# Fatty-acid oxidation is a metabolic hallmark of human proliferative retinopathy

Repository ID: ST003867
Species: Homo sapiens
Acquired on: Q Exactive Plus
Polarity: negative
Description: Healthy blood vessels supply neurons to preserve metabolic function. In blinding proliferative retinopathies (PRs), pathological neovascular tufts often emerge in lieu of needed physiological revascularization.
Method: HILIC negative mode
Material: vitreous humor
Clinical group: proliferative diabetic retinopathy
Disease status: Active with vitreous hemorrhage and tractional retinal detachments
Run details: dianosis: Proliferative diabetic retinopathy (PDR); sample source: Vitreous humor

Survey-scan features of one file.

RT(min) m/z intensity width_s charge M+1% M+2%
3.68 264.016 2.7e5 2 - - -
3.68 100.934 2.1e5 4 - - -
3.68 147.066 1.7e5 2 - - -
3.68 485.024 1.6e5 3 - - -
3.68 461.291 1.5e5 2 - - -
3.69 124.991 1.1e6 11 - - -
3.69 212.086 3.6e5 4 - - -
3.69 278.154 2.5e5 1 - - -
3.69 254.961 1.9e5 4 - - -
3.69 413.003 1.9e5 5 - - -
3.69 450.323 1.8e5 4 - - -
3.69 141.036 2.4e5 2 - - -
3.69 114.056 2.4e5 1 - - -
3.69 334.144 1.8e5 2 - - -
3.69 339.050 1.6e5 7 - - -
3.70 649.032 2.8e5 7 - - -
3.70 222.992 2.0e5 4 - - -
3.70 497.313 1.8e5 4 - - -
3.70 574.995 4.5e5 18 - - -
3.70 381.010 2.3e5 3 - - -
3.70 506.302 1.8e5 1 - - -
3.70 709.354 1.6e5 3 - - -
3.71 211.059 3.0e5 9 - - -
3.71 249.977 1.8e5 2 - - -
3.71 141.028 5.3e5 2 - - -
3.71 176.984 3.9e5 13 - - -
3.71 212.064 3.4e5 3 - - -
3.71 420.265 2.4e5 2 - - -
3.71 463.013 1.5e5 3 - - -
3.71 475.307 1.8e5 2 - - -
3.71 214.079 1.8e5 4 - - -
3.72 212.084 3.4e5 11 - - -
3.72 523.328 1.6e5 3 - - -
3.72 656.999 3.9e5 9 - - -
3.72 130.087 3.9e5 14 - - -
3.72 535.328 1.6e5 9 - - -
3.72 321.196 1.5e5 3 - - -
3.73 136.991 1.7e5 3 - - -
3.73 200.989 1.6e5 3 - - -
3.73 485.312 1.0e6 35 - - -
